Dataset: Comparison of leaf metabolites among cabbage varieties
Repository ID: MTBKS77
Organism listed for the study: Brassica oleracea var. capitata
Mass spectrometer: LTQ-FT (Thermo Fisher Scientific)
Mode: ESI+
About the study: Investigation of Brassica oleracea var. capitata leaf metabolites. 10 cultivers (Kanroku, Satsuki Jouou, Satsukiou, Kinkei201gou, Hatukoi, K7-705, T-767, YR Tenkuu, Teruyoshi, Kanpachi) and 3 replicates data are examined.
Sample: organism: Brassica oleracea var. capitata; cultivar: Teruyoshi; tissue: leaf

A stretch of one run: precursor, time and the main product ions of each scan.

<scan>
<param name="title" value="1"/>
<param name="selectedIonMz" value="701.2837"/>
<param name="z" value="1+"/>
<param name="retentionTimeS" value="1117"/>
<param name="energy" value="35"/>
<mass>204.880 235.042 236.043 260.086 271.070 272.119 291.221 310.255 317.195 342.245 352.286 358.285 384.441 410.473 439.124 448.054 456.489 458.096 491.291 508.302 510.808 518.310 536.238 550.002 551.869 559.554 580.107 601.309 603.552 621.218 625.433 639.010 659.466 670.449 683.251</mass>
<I>348 287 760 922 382 227 175 250 118 845 96 93 258 409 88 540 171 211 163 564 217 185 547 458 288 699 240 145 553 257 145 477 312 160 999</I>
</scan>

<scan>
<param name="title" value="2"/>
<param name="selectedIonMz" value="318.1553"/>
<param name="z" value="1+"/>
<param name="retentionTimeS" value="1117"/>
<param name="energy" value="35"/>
<mass>112.087 144.107 157.172 158.136 175.184 201.145 239.170 240.262 258.170 300.160 301.150</mass>
<I>30 282 217 479 999 49 35 52 245 927 763</I>
</scan>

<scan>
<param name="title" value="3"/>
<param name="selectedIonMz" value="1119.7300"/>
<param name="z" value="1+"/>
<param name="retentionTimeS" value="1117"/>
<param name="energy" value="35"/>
<mass>666.101 682.376 755.947 906.529 945.149 1028.717</mass>
<I>815 730 377 327 765 999</I>
</scan>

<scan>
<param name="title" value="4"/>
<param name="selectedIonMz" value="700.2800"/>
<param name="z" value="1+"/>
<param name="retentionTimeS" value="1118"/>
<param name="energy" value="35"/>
<mass>205.024 235.121 271.127 291.360 323.223 341.179 358.721 490.372 520.033 609.918 682.497</mass>
<I>57 999 125 49 104 602 60 42 103 73 117</I>
</scan>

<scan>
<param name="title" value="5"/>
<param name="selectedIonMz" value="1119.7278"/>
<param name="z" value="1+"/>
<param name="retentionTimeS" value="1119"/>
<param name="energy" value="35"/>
<mass>624.594 1052.388 1083.296</mass>
<I>446 269 999</I>
</scan>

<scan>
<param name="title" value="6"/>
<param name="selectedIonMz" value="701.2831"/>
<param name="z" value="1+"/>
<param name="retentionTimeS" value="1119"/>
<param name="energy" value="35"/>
<mass>235.115 236.088 264.140 297.950 323.390 341.171 342.022 355.798 384.186 387.082 473.229 489.112 491.388 510.254 520.235 520.856 521.691 537.414 538.326 539.213 548.131 595.345 603.480 608.621 611.065 621.527 627.524 632.991 636.438 639.378 645.184 665.160 683.287</mass>
<I>575 496 55 50 396 657 999 220 426 36 182 245 196 116 121 320 81 127 220 179 179 422 155 253 120 95 137 136 217 236 72 98 64</I>
</scan>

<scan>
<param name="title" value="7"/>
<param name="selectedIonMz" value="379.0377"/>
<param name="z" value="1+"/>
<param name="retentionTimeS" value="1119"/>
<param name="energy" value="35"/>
<mass>310.044 310.971</mass>
<I>426 999</I>
</scan>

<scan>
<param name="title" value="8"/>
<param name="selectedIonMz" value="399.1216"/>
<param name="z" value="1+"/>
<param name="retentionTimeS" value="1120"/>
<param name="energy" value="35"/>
<mass>160.153 237.055</mass>
<I>263 999</I>
</scan>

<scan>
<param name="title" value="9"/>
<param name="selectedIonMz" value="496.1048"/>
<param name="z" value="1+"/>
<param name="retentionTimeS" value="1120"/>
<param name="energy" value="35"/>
<mass>163.128 252.125 283.282 295.141 310.250 321.217 334.244 365.339 375.092 390.341 397.000 398.692 399.424 421.191 424.110 442.156 451.184 468.989 478.365 479.218</mass>
<I>40 132 31 60 56 32 48 70 102 51 47 151 31 124 134 72 91 86 536 999</I>
</scan>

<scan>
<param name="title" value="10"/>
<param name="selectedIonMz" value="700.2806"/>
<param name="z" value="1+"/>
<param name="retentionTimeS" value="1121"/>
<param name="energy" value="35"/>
<mass>235.010 266.030 291.136 305.249 311.135 323.055 341.172 358.039 371.004 397.996 447.218 454.258 476.224 486.253 490.233 497.991 516.996 520.358 528.411 534.059 537.264 538.196 548.703 618.013 618.875 619.866 626.285 656.652 665.122 682.284</mass>
<I>999 183 140 86 118 159 938 179 65 93 92 80 150 137 48 427 89 262 50 65 269 58 404 198 491 179 308 849 52 362</I>
</scan>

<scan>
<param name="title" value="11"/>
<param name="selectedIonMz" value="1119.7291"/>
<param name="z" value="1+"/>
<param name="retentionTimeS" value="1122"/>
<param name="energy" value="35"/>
<mass>875.890 1055.542</mass>
<I>999 596</I>
</scan>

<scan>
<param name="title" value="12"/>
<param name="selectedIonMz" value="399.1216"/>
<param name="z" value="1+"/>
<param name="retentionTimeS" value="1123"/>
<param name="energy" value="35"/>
<mass>160.117 237.062</mass>
<I>250 999</I>
</scan>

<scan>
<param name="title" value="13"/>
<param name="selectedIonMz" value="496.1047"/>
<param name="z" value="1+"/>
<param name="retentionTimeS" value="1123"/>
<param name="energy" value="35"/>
<mass>330.137 375.049 382.794 398.789 405.376 436.762 460.193 465.463 468.396 477.488 478.821</mass>
<I>41 269 57 442 55 64 69 71 87 175 999</I>
</scan>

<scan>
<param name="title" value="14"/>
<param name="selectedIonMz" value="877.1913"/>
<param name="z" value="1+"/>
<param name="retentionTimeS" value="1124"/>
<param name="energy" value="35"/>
<mass>343.185 353.989 362.244 368.890 416.063 440.487 445.921 527.109 531.268 532.099 577.185 590.431 632.319 636.513 645.993 652.826 657.350 665.804 670.616 675.667 681.568 709.597 769.116 778.609 787.995 807.180 808.296 835.441</mass>
<I>108 69 66 190 257 524 171 644 157 321 166 153 399 170 157 290 183 95 116 697 278 43 415 138 392 999 190 120</I>
</scan>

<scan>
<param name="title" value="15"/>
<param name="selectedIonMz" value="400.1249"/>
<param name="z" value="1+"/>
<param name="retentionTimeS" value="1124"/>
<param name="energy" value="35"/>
<mass>160.181 161.134 237.075 238.036 280.178 346.099 383.038</mass>
<I>140 203 589 999 108 47 32</I>
</scan>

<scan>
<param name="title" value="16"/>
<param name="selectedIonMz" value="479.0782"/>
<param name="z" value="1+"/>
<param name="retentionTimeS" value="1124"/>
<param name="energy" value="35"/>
<mass>160.147 237.091 398.980</mass>
<I>247 754 999</I>
</scan>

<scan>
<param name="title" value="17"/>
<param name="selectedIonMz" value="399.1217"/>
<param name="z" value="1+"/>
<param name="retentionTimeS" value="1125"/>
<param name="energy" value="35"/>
<mass>237.050 279.168</mass>
<I>999 32</I>
</scan>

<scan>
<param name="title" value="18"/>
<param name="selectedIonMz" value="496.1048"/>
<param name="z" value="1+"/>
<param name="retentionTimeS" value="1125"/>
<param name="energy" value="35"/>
<mass>227.850 251.190 324.054 362.370 375.316 398.452 399.072 432.262 476.975 478.032 478.882 479.492</mass>
<I>34 45 70 104 199 232 660 44 72 437 999 158</I>
</scan>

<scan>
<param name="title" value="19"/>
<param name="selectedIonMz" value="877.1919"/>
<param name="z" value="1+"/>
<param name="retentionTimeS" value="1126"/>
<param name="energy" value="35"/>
<mass>263.123 307.074 328.060 369.369 486.737 489.170 496.919 521.414 531.250 568.189 627.319 629.169 649.207 651.662 653.016 696.343 787.542 791.844 801.988 857.923</mass>
<I>152 169 162 654 302 39 308 59 252 102 504 461 97 94 465 185 999 248 742 160</I>
</scan>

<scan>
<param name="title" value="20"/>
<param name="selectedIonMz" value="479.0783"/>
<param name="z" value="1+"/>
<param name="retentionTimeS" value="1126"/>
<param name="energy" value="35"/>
<mass>160.163 237.114 398.209 399.036</mass>
<I>278 676 58 999</I>
</scan>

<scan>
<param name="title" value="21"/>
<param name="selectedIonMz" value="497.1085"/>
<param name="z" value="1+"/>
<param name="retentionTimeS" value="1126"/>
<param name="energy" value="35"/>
<mass>160.189 232.257 237.047 268.199 272.171 299.247 300.046 319.264 335.152 350.362 367.711 375.194 376.376 399.374 400.034 412.443 416.337 417.157 420.208 435.351 450.021 464.833 476.203 479.149 480.004</mass>
<I>50 42 72 70 83 87 46 42 111 51 55 374 96 165 175 77 155 54 65 123 71 39 36 999 392</I>
</scan>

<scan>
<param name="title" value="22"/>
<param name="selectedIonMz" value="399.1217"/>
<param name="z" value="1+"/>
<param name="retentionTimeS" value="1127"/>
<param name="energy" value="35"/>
<mass>160.059 237.027</mass>
<I>281 999</I>
</scan>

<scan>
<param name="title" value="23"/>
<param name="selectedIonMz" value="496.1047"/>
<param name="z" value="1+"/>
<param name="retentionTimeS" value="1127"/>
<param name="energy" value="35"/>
<mass>230.171 265.203 283.158 315.221 324.034 375.069 388.901 398.899 411.365 442.536 478.440 479.139</mass>
<I>71 112 121 76 57 81 54 470 70 142 580 999</I>
</scan>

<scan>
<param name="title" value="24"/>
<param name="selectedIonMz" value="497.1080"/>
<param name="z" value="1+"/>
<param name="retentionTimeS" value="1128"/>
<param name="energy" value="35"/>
<mass>201.077 222.092 271.165 283.089 293.233 305.029 306.922 329.795 374.986 375.964 400.006 402.028 409.887 414.993 417.427 418.051 419.095 452.772 456.825 478.960 480.046</mass>
<I>33 34 51 106 45 35 125 89 107 130 347 62 188 80 44 113 94 50 63 999 759</I>
</scan>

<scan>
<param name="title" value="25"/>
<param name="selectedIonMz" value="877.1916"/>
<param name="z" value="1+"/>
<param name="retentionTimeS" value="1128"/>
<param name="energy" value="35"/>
<mass>369.153 370.340 409.951 498.354 515.807 521.164 537.372 545.066 587.552 611.831 632.943 634.938 665.840 690.524 699.179 730.286 785.443 790.429 793.528 825.093 859.193</mass>
<I>176 442 119 192 345 208 145 189 127 212 229 738 663 395 152 103 272 115 999 94 143</I>
</scan>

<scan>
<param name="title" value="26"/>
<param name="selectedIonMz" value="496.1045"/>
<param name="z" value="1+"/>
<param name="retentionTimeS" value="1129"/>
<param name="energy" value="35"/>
<mass>283.213 301.211 375.266 376.715 378.769 383.251 397.848 399.168 458.825 459.969 468.215 473.088 477.118 478.749 479.492</mass>
<I>44 52 282 59 48 82 112 540 70 33 115 81 32 999 147</I>
</scan>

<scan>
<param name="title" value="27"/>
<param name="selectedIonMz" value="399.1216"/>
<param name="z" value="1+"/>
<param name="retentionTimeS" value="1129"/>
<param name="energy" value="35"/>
<mass>160.146 237.060</mass>
<I>264 999</I>
</scan>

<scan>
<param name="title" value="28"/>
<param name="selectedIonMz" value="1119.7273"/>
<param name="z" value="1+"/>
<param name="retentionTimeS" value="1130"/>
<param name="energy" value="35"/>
<mass>880.148 962.835 970.146 1005.520</mass>
<I>692 914 999 162</I>
</scan>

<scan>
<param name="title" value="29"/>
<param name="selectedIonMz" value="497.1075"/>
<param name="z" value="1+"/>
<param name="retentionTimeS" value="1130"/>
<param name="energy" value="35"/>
<mass>154.194 225.093 244.219 288.321 311.190 329.910 330.811 375.203 376.106 377.282 399.850 408.209 414.365 431.973 435.244 442.465 454.527 463.053 479.093 479.999 487.664</mass>
<I>56 39 31 74 32 39 72 108 140 172 150 45 58 333 52 76 70 47 999 540 86</I>
</scan>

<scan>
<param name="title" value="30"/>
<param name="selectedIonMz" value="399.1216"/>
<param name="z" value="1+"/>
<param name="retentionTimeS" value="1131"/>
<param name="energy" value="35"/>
<mass>160.073 237.157 279.057</mass>
<I>245 999 61</I>
</scan>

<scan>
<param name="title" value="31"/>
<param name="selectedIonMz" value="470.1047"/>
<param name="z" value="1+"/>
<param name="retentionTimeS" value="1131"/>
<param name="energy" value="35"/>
<mass>162.064 323.961</mass>
<I>253 999</I>
</scan>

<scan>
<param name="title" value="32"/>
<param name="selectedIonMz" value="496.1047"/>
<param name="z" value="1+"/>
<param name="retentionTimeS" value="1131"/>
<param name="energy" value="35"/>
<mass>325.352 331.411 343.032 352.352 375.137 379.031 381.376 399.005 427.390 443.405 446.365 448.321 478.157 479.225 487.539</mass>
<I>93 113 43 64 427 65 40 332 54 73 107 80 525 999 225</I>
</scan>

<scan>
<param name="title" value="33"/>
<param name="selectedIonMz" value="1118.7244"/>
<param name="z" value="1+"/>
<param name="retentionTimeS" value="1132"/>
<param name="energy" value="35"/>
<mass>640.289</mass>
<I>999</I>
</scan>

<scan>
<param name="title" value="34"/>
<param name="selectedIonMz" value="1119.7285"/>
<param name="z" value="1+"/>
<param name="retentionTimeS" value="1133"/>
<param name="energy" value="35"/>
<mass>609.130 722.843 901.795 1077.726</mass>
<I>722 181 999 711</I>
</scan>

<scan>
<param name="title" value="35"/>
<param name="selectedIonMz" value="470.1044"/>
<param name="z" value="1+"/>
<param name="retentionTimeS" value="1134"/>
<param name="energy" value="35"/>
<mass>162.073 324.026</mass>
<I>256 999</I>
</scan>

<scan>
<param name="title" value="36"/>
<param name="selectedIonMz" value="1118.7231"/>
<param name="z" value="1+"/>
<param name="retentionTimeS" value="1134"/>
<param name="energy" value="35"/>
<mass>507.155 575.178 680.580 962.418 998.074 1040.470</mass>
<I>999 227 475 670 243 506</I>
</scan>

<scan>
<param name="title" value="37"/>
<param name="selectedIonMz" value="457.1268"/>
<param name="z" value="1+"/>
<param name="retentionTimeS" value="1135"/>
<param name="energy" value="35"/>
<mass>277.120 295.018 319.007 337.073 361.117 373.055 385.087 403.087 421.135 439.009</mass>
<I>66 999 56 103 128 77 37 188 73 544</I>
</scan>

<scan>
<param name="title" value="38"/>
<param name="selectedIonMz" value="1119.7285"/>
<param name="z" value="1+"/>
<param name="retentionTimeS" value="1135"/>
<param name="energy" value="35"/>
<mass>589.401 660.568 754.097 787.947 831.499 951.197</mass>
<I>361 655 553 999 172 709</I>
</scan>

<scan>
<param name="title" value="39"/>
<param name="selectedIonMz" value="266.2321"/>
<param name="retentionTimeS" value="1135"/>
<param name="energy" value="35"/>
<mass>166.100 174.065 202.047 221.088 223.259 230.131 237.956 238.846 248.042 249.202 250.118 250.992</mass>
<I>65 58 500 40 37 31 999 32 53 75 113 233</I>
</scan>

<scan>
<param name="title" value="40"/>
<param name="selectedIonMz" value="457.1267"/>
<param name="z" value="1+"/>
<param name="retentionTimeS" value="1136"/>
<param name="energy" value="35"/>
<mass>277.164 295.034 319.078 337.042 361.114 373.144 385.024 403.131 421.120 438.985</mass>
<I>65 999 51 125 253 104 35 261 85 589</I>
</scan>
